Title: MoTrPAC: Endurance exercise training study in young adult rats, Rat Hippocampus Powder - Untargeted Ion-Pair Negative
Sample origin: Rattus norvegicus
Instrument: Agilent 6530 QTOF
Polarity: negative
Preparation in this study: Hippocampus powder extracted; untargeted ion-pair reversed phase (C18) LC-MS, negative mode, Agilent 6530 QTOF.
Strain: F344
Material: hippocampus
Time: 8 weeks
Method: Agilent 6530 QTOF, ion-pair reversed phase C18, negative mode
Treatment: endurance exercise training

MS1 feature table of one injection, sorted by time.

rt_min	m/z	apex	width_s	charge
13.88	876.063	1.4e3	29	-
13.88	514.360	1.4e3	4	-
13.88	869.057	1.4e3	18	-
13.88	878.072	1.3e3	13	-
13.88	778.039	1.3e3	16	-
13.88	551.029	1.1e3	27	-
13.90	367.213	3.7e3	7	-
13.90	838.059	1.5e3	8	-
13.90	811.040	1.5e3	11	-
13.90	1032.061	1.2e3	13	-
13.90	890.063	1.1e3	18	-
13.90	722.041	1.1e3	8	-
13.92	719.018	1.6e3	13	-
13.92	885.065	1.3e3	13	-
13.92	790.058	1.3e3	13	-
13.92	669.029	1.2e3	8	-
13.92	746.038	1.2e3	9	-
13.92	1031.059	1.1e3	11	-
13.93	473.220	3.2e3	22	-
13.93	981.023	3.0e3	27	-
13.93	798.049	1.6e3	9	-
13.93	721.034	1.4e3	6	-
13.93	426.261	1.3e3	4	-
13.93	842.053	1.3e3	16	-
13.93	1085.054	1.2e3	8	-
13.93	755.052	1.2e3	5	-
13.93	786.047	1.2e3	5	-
13.93	843.044	1.1e3	10	-
13.93	698.021	1.1e3	8	-
13.93	402.297	1.1e3	21	-
13.93	1195.059	1.1e3	9	-
13.93	882.062	1.1e3	6	-
13.95	1179.048	1.4e3	11	-
13.95	845.046	1.3e3	13	-
13.95	874.062	1.2e3	9	-
13.95	865.041	1.0e3	7	-
13.97	316.921	2.8e3	43	-
13.97	830.142	1.4e3	7	-
13.97	822.051	1.2e3	9	-
13.97	802.043	1.1e3	10	-
13.97	870.070	1.0e3	19	-
13.98	411.250	2.7e3	7	-
13.98	817.044	1.4e3	12	-
13.98	740.037	1.2e3	5	-
13.98	841.044	1.2e3	14	-
13.98	785.056	1.2e3	8	-
13.98	818.066	1.2e3	7	-
13.98	888.081	1.1e3	7	-
13.98	828.041	1.0e3	8	-
14.00	1113.060	1.3e3	5	-
14.00	401.338	1.2e3	7	-
14.00	699.019	1.1e3	6	-
14.00	800.041	1.0e3	8	-
14.02	391.289	2.0e3	20	-
14.02	1121.052	1.6e3	17	-
14.02	1163.064	1.4e3	7	-
14.02	1169.070	1.3e3	10	-
14.02	884.058	1.1e3	16	-
14.02	705.019	1.0e3	8	-
14.03	1081.717	4.3e3	29	-
14.03	1015.045	1.5e3	9	-
14.03	1197.048	1.4e3	11	-
14.03	731.022	1.1e3	14	-
14.05	1025.046	1.2e3	17	-
14.05	776.039	1.0e3	8	-
14.05	1033.041	1.0e3	9	-
14.07	1193.068	1.6e3	13	-
14.07	1129.054	1.6e3	26	-
14.07	1079.048	1.2e3	13	-
14.07	542.320	1.1e3	8	-
14.07	1178.072	1.1e3	8	-
14.08	1165.058	2.0e3	15	-
14.08	1133.058	1.7e3	16	-
14.08	1097.063	1.4e3	9	-
14.08	1013.035	1.3e3	7	-
14.08	1090.049	1.3e3	11	-
14.08	965.019	1.2e3	32	-
14.10	1103.053	1.5e3	21	-
14.10	929.032	1.3e3	15	-
14.10	485.280	1.1e3	22	-
14.10	1072.068	1.1e3	7	-
14.10	932.052	1.1e3	15	-
14.10	965.041	1.1e3	12	-
14.12	1061.058	1.5e3	13	-
14.12	1074.056	1.1e3	13	-
14.13	1139.057	2.0e3	10	-
14.13	1183.054	1.8e3	18	-
14.13	1049.049	1.7e3	19	-
14.13	1039.034	1.7e3	27	-
14.13	1195.071	1.6e3	12	-
14.13	1083.055	1.5e3	15	-
14.13	1021.036	1.4e3	15	-
14.13	975.043	1.3e3	39	-
14.13	449.332	1.3e3	6	-
14.13	1026.053	1.2e3	9	-
14.13	1112.055	1.2e3	7	-
14.13	494.329	1.2e3	9	-
14.15	826.786	4.2e3	73	-
14.15	1093.050	1.8e3	12	-
14.15	1159.049	1.8e3	20	-
